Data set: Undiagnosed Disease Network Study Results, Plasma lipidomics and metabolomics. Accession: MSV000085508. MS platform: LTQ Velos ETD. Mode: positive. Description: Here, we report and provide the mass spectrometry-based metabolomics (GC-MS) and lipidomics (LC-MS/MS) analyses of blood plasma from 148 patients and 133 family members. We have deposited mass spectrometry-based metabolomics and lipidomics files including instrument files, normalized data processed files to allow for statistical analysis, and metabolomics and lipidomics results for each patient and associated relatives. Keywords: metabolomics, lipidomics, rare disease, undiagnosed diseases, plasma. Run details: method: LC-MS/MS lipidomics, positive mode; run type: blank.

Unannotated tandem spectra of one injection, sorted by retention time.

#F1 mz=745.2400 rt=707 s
239.109;168
274.200;426
281.911;444
319.178;329
352.165;286
375.059;435
389.344;150
408.203;197
439.127;525
463.378;180
464.336;440
504.222;162
516.349;306
556.647;206
570.479;197
585.590;145
587.264;185
601.288;557
646.588;256
647.467;891
652.253;318
656.710;150
685.348;421
686.332;506
709.403;622
717.736;201
727.424;999
728.712;231

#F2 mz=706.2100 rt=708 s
226.183;89
226.974;133
282.804;139
316.148;87
356.056;114
357.102;350
358.011;197
359.132;141
371.107;176
372.037;200
373.084;421
375.147;205
429.050;93
430.015;125
431.179;725
432.135;507
433.080;424
445.123;182
446.397;181
447.174;554
448.123;173
449.089;441
521.063;100
521.951;88
655.135;190
669.807;299
671.044;999
688.805;117

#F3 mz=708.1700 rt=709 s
225.004;411
283.089;422
301.088;287
356.995;250
359.133;270
373.247;321
375.081;414
376.120;312
431.158;393
433.082;999
434.233;339
435.030;389
447.244;216
448.071;248
449.120;809
450.163;441
451.105;448
673.081;675
689.576;225
691.197;681

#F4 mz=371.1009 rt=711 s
91.057;16
149.045;55
167.055;11
223.064;14
266.999;478
268.978;48
281.052;76
285.010;999
299.062;64
339.038;34
355.070;820

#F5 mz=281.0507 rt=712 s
71.046;29
73.049;64
81.098;19
85.060;50
105.014;50
123.131;53
134.949;63
151.132;78
155.003;148
168.200;53
171.047;74
207.103;545
223.090;191
234.906;18
235.828;71
263.151;999
264.238;152
269.186;94

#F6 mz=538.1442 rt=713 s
90.013;56
90.118;64
144.860;55
166.946;53
180.194;45
207.034;60
215.857;50
223.064;999
225.043;213
227.926;142
229.924;228
239.919;93
250.771;47
269.966;225
281.051;606
299.062;517
311.128;56
313.077;51
344.894;46
390.766;53
407.785;63
409.785;75
411.118;45
468.145;52
494.135;62
498.722;93

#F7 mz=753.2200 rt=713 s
271.094;130
315.121;94
355.266;98
371.099;198
374.147;77
381.028;133
382.031;129
428.724;80
429.329;63
445.172;83
452.309;106
529.143;109
531.015;113
541.487;72
563.105;64
563.855;131
588.273;121
633.209;122
640.021;94
648.977;142
655.125;163
655.819;199
667.229;71
684.206;80
693.433;88
695.214;64
735.280;249
737.132;999

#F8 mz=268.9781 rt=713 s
179.036;16
188.804;13
211.913;21
229.924;199
239.919;100
252.965;18
268.979;999

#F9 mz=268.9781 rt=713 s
109.064;269
123.117;125
129.024;200
140.958;111
151.138;309
165.102;156
187.148;141
209.231;101
210.098;94
223.168;42
233.161;283
251.195;999
253.070;44

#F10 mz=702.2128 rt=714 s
99.927;40
109.071;37
149.045;135
174.083;37
221.751;40
223.064;353
225.044;92
267.000;77
281.051;278
285.010;217
299.062;219
323.990;45
341.018;328
355.070;999
359.029;268
361.992;45
371.100;72
429.088;125
453.465;53
491.404;40
513.353;37
561.901;36
658.126;45
678.918;66
680.811;44

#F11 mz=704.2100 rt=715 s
208.972;148
223.134;227
224.065;80
225.022;127
280.964;101
282.035;66
283.094;71
297.077;134
299.134;162
355.046;304
356.038;58
357.163;370
371.002;324
372.098;256
373.061;405
429.062;520
430.029;428
431.023;771
444.445;56
445.175;451
446.093;259
447.014;872
520.146;82
521.161;138
667.637;89
668.454;223
669.187;999
686.721;68

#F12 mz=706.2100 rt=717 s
223.071;67
225.061;123
269.056;75
281.158;102
282.978;89
299.012;125
300.276;59
317.185;71
341.182;132
356.128;92
357.126;287
358.181;202
359.154;165
371.153;120
372.389;145
373.209;263
374.188;153
375.118;146
430.205;185
431.132;535
432.169;271
433.104;415
445.086;126
447.156;422
448.171;315
449.232;889
669.736;75
671.072;999

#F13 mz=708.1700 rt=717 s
706.850;5
707.169;999
707.357;5
707.476;6
707.527;5
707.696;6
707.762;6
707.870;6
708.170;933

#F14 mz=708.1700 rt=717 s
268.009;193
283.098;342
285.103;257
298.083;194
299.165;262
344.006;411
356.188;366
358.386;216
371.174;182
373.087;188
374.206;487
376.104;393
431.239;800
432.056;454
433.179;805
435.123;690
448.121;281
450.009;225
451.082;205
575.341;266
657.093;999
672.152;953
673.128;665
691.173;196

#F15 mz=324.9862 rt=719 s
112.074;51
123.107;68
137.149;245
151.085;139
165.004;68
166.087;70
167.106;73
177.181;44
178.953;46
193.057;57
197.181;211
198.255;165
237.097;95
239.006;89
253.241;370
261.305;102
264.148;125
265.235;173
267.177;155
278.028;483
279.143;258
280.018;47
283.162;139
283.778;194
288.293;86
289.350;192
306.321;244
307.356;999

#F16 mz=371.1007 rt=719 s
111.044;23
149.045;33
152.042;14
167.057;15
266.999;448
268.981;29
281.052;83
285.010;999
293.096;15
299.060;51
339.038;35
355.070;833

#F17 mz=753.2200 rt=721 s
321.226;329
341.083;195
394.790;135
398.037;141
426.321;303
429.092;398
490.898;238
493.505;128
503.425;185
521.270;126
596.037;273
613.354;169
617.203;225
654.502;527
655.551;952
657.527;114
659.938;185
660.623;168
665.232;234
674.613;193
689.464;125
716.956;188
718.371;165
725.544;282
735.266;999
736.433;172
737.139;420
738.103;129

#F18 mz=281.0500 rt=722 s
73.020;29
97.128;95
104.963;41
107.143;45
109.042;66
123.083;74
137.029;66
149.084;185
149.998;278
151.054;77
155.062;20
194.094;44
196.879;136
206.094;385
207.050;396
209.070;85
217.104;63
221.254;197
222.073;57
223.230;83
235.243;87
239.261;68
245.136;224
253.205;37
263.139;999
264.201;70
264.844;69
266.998;37

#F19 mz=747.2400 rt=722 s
227.202;233
267.046;107
355.147;258
357.199;231
359.239;153
367.178;166
371.275;335
376.927;166
430.029;97
465.273;227
474.221;101
491.370;122
513.193;133
514.824;259
525.008;112
547.340;286
631.357;108
639.320;155
649.537;142
687.246;167
709.929;154
719.873;162
720.761;92
724.123;494
728.600;306
729.557;713
730.629;999
732.139;565

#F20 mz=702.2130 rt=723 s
146.955;62
149.045;151
159.008;55
173.887;66
223.064;364
229.749;69
265.806;68
281.053;210
285.010;330
295.895;77
299.060;170
341.017;374
355.070;999
356.990;87
359.027;222
371.097;72
429.085;111
581.602;61
592.732;90
616.253;70
699.037;69

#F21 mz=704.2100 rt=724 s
209.036;67
223.201;153
224.182;52
225.051;150
226.029;162
281.020;84
282.019;55
283.199;64
296.944;140
299.146;109
355.118;187
356.117;148
357.202;355
371.174;160
372.121;160
373.094;292
429.087;441
430.103;287
431.108;678
431.728;77
445.123;557
446.116;299
447.107;813
505.019;82
521.104;135
652.028;50
668.927;999
686.564;145

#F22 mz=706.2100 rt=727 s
223.103;96
224.095;90
267.099;97
283.284;142
297.153;189
298.165;169
357.062;218
359.149;195
371.309;131
372.199;113
373.177;213
375.174;137
431.160;227
432.274;107
445.160;119
446.125;94
447.099;540
448.243;305
449.157;120
608.193;117
611.416;108
621.179;197
648.320;98
658.522;150
668.722;95
669.776;114
671.169;999
688.622;121

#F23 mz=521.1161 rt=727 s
149.045;301
223.064;999
225.043;377
281.052;765
299.062;668
304.252;60
341.018;72
354.924;474
364.919;128
372.030;56
400.988;92
415.034;131

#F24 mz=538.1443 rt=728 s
93.072;99
129.051;112
138.992;183
152.021;96
179.035;196
209.908;94
211.913;133
217.755;115
218.179;100
227.926;441
229.924;984
237.921;247
239.919;389
267.969;581
269.966;999
314.011;107
329.206;104
358.897;167
407.791;316
409.789;347
447.828;256
449.829;316
498.721;494
508.713;248

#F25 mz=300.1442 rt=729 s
105.898;15
129.029;37
156.904;32
168.007;183
169.138;43
170.073;27
178.913;30
183.164;75
185.166;53
187.038;37
195.092;16
203.917;23
212.012;21
223.268;78
240.087;32
241.005;25
254.258;134
258.075;27
268.261;107
281.729;348
283.245;999

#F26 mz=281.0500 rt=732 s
81.081;65
104.973;230
109.033;194
111.104;82
123.066;202
134.836;67
136.977;34
148.933;138
149.985;112
150.977;173
162.985;60
167.047;148
179.104;88
193.038;62
204.941;174
206.096;305
207.106;556
221.122;133
223.126;85
235.257;150
239.129;99
245.187;265
253.130;33
262.169;100
263.155;999
264.170;100
266.916;46
272.143;103

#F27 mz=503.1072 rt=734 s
147.066;248
149.045;946
167.056;144
221.085;243
225.043;19
239.096;65
281.051;999
283.032;13
299.062;775
324.987;12
326.966;241
341.018;224
344.977;358
359.029;176
399.007;18
415.037;523

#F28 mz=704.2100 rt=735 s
223.050;174
224.181;141
225.130;130
297.040;149
299.070;141
355.158;167
357.147;188
370.976;287
372.183;274
373.133;396
429.032;274
430.154;262
431.119;713
445.163;410
446.158;520
447.035;910
465.072;135
468.802;410
521.264;194
606.260;99
643.527;103
644.542;96
667.466;293
668.914;999
676.911;160
685.378;183
686.475;585
687.518;188

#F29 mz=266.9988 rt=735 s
120.982;14
122.060;41
129.073;42
138.993;22
145.104;96
169.087;15
169.872;10
176.111;13
179.035;109
183.092;32
209.915;101
223.979;20
224.979;76
227.926;999
237.921;464

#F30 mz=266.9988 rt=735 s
90.984;90
102.108;71
103.094;57
121.971;119
122.963;86
129.010;403
130.161;67
143.103;74
145.133;129
151.166;82
163.165;132
169.093;150
173.174;61
176.137;669
177.063;276
179.224;75
193.149;111
203.117;117
207.114;117
209.003;124
211.096;146
221.145;190
225.049;299
231.259;413
239.304;145
248.214;150
249.146;999
250.077;90

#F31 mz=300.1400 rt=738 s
105.948;58
128.158;126
137.125;26
139.089;52
159.144;36
193.848;205
212.833;169
219.895;136
225.114;258
226.151;99
239.969;78
240.829;21
242.016;645
254.093;105
258.962;180
264.283;55
264.925;59
272.054;228
276.940;60
281.148;51
282.308;460
283.086;999
284.157;45

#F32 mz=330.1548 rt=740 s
73.080;56
137.137;51
138.025;29
145.052;81
181.093;44
185.959;353
187.056;53
197.009;48
198.014;24
207.110;999
225.030;24
244.230;27
255.165;41
257.277;26
258.114;77
268.260;297
269.277;51
270.216;51
271.126;54
272.225;90
284.288;27
285.290;43
288.184;27
294.016;25
295.245;33
302.938;64
312.234;114
313.108;168

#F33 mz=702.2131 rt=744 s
206.954;65
223.097;162
227.197;50
267.072;73
281.030;76
297.117;81
314.910;54
341.104;67
355.056;406
358.946;37
371.078;468
429.039;793
443.806;40
445.044;999
463.230;46
503.199;159
519.111;102
534.784;44
571.433;38
634.382;73
641.903;42
651.161;37
664.548;57
666.008;136
667.111;337
683.588;85
684.633;277
685.498;406

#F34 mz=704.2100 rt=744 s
223.016;322
296.940;383
354.362;387
355.012;584
357.014;763
371.133;536
372.206;297
373.089;524
428.927;725
430.234;481
431.105;999
444.995;619
446.030;713
447.022;921
503.372;266
504.345;252
521.155;308
531.431;345
573.608;282
636.061;272
643.435;491
646.088;342
652.949;258
668.013;344
668.979;834
685.514;656
686.486;742
695.158;271

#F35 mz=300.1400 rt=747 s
99.017;23
122.941;54
128.006;35
132.899;60
145.053;98
167.948;129
171.207;136
177.003;69
181.017;56
203.055;23
209.132;84
209.863;31
239.880;318
241.937;249
256.870;37
258.196;35
259.020;157
265.277;240
282.298;791
283.227;999

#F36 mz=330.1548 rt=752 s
124.126;51
124.894;39
137.115;62
144.995;211
169.139;52
181.010;48
183.011;36
185.969;518
187.091;59
197.090;42
207.021;999
245.181;61
255.051;86
256.211;65
258.160;107
262.111;42
268.194;460
269.283;195
270.213;117
271.171;77
272.163;151
288.044;44
288.880;54
294.267;39
295.152;66
311.209;108
312.231;284
313.185;164

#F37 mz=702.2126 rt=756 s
207.186;72
221.242;76
223.085;129
227.206;75
281.116;129
297.036;197
355.017;386
371.085;643
429.173;999
445.060;813
503.227;432
601.598;61
604.485;78
617.037;140
634.397;170
640.699;105
641.594;56
642.480;72
643.557;75
651.222;115
653.252;56
665.754;81
666.528;153
667.289;501
675.119;68
683.476;142
684.555;505
685.507;720

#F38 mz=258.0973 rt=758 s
83.039;59
125.084;112
129.056;27
141.117;64
142.108;50
159.064;49
165.921;75
168.053;23
169.102;28
172.130;24
182.146;31
183.929;91
190.053;151
190.909;37
196.985;38
198.991;767
199.990;51
201.177;49
213.179;31
215.137;177
216.029;48
221.187;28
223.158;24
230.186;109
239.216;181
240.096;376
241.095;999
241.796;35

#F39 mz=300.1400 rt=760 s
109.076;38
125.062;54
138.025;54
167.024;65
168.009;98
176.175;165
178.029;25
186.112;22
198.905;78
213.217;38
217.892;83
239.266;70
240.126;226
240.844;94
241.947;66
254.301;40
258.066;138
258.912;30
263.976;70
265.139;224
268.022;29
272.034;133
278.017;42
282.248;613
283.216;999
284.323;96

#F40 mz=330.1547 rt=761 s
123.004;35
137.110;51
138.067;43
139.027;34
145.045;208
165.101;44
169.016;50
179.086;45
185.975;375
187.030;49
207.083;999
213.064;83
230.134;37
242.044;55
254.151;62
256.048;66
258.073;63
268.293;245
269.166;158
270.051;158
271.174;82
272.166;169
295.022;39
298.176;33
302.818;81
311.365;69
312.294;258
313.093;178

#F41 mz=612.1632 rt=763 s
133.086;58
149.045;63
161.877;50
178.209;48
219.756;52
229.925;73
281.050;102
299.064;141
330.836;117
338.835;54
340.832;66
355.071;301
357.066;136
357.146;70
371.158;66
409.834;78
427.844;455
443.855;172
444.858;181
445.854;999
513.878;65
523.964;77

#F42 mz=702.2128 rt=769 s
177.027;89
223.101;274
298.968;90
315.327;136
341.060;163
355.110;249
371.135;586
429.047;947
445.014;851
503.248;403
519.159;145
604.553;75
613.532;117
614.880;78
617.181;78
634.302;254
639.818;79
641.630;130
642.676;154
643.739;101
651.058;84
653.133;83
666.369;136
667.211;429
674.876;75
683.576;251
684.569;668
685.507;999

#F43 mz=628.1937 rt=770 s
102.091;126
123.117;85
133.086;142
184.170;111
223.065;175
227.926;406
229.924;486
237.922;166
239.918;137
244.154;273
267.969;446
269.966;583
281.051;226
285.010;183
299.063;153
316.858;182
318.857;452
320.855;150
326.230;83
328.853;249
355.071;999
356.899;105
358.900;267
360.898;103
385.269;193
498.719;87
582.383;160
610.417;155

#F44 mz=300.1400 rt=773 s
80.977;70
93.007;20
95.039;35
97.110;24
134.913;82
137.157;43
156.022;42
168.077;274
169.990;79
178.030;43
178.982;26
196.167;145
200.140;35
207.118;183
209.166;52
212.269;45
222.907;23
240.202;568
242.223;127
254.183;31
257.118;27
258.252;75
258.958;35
272.246;114
281.220;173
282.706;999
283.317;686

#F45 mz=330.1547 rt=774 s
99.109;40
123.117;42
145.062;146
165.173;65
168.037;41
186.013;498
187.167;57
203.143;39
207.065;999
225.046;41
250.947;55
253.024;41
254.200;44
255.237;78
256.171;44
258.060;118
268.330;319
269.255;139
270.319;73
272.253;179
284.018;46
294.259;38
295.114;95
302.916;74
311.241;139
312.282;215
313.201;183
320.746;65

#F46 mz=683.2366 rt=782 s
281.145;150
293.146;188
312.145;134
329.186;155
357.077;202
371.101;199
462.770;242
467.163;131
499.565;185
512.345;172
524.566;210
547.249;235
551.360;217
553.597;125
569.410;200
579.530;153
595.369;201
598.663;132
606.390;200
619.880;236
623.307;603
625.730;471
647.267;145
648.232;282
664.863;226
665.678;999
666.527;264
674.331;210

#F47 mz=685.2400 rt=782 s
353.152;43
354.853;81
415.195;91
429.282;44
430.066;86
447.371;34
457.310;35
476.425;38
525.066;58
529.088;47
547.039;34
549.430;57
555.252;64
570.394;109
572.455;56
586.624;68
587.746;42
600.081;80
625.535;42
627.339;33
642.977;52
656.359;109
657.873;55
665.692;50
666.715;101
667.430;623
668.425;999
670.360;72

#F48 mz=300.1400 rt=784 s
98.095;30
105.875;24
123.039;108
123.830;47
125.116;99
128.048;102
148.063;110
150.928;156
165.131;125
168.035;159
202.208;141
212.871;56
215.027;141
222.944;76
234.102;128
240.055;156
241.137;62
254.211;73
261.121;30
264.047;294
265.309;247
268.100;188
272.291;108
282.222;999
283.207;739
283.831;74

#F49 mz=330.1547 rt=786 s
72.941;53
118.942;52
123.096;47
137.071;58
145.017;65
186.063;452
187.117;37
197.009;44
205.805;31
207.058;999
213.156;55
228.105;37
255.204;46
256.185;34
258.158;51
268.251;259
269.255;97
270.161;97
271.309;52
272.244;72
288.769;74
295.286;57
302.955;84
311.191;39
312.323;212
313.180;295
313.784;31
320.790;43

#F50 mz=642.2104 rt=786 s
119.971;107
159.208;103
172.030;84
200.163;89
228.055;104
237.079;439
281.053;194
284.082;88
285.010;167
299.061;136
306.923;88
311.935;89
341.021;145
355.070;999
359.028;132
495.363;92
585.758;96
597.878;92
608.562;95

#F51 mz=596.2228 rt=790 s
195.097;11
238.982;12
280.940;31
283.181;31
327.259;30
337.928;11
355.068;19
371.145;73
380.316;14
385.258;19
445.233;11
459.409;16
467.452;12
503.012;103
511.269;11
517.521;19
518.998;999
535.401;11
536.356;13
538.215;14
554.832;12
577.456;18
578.582;104
579.412;278
587.257;22
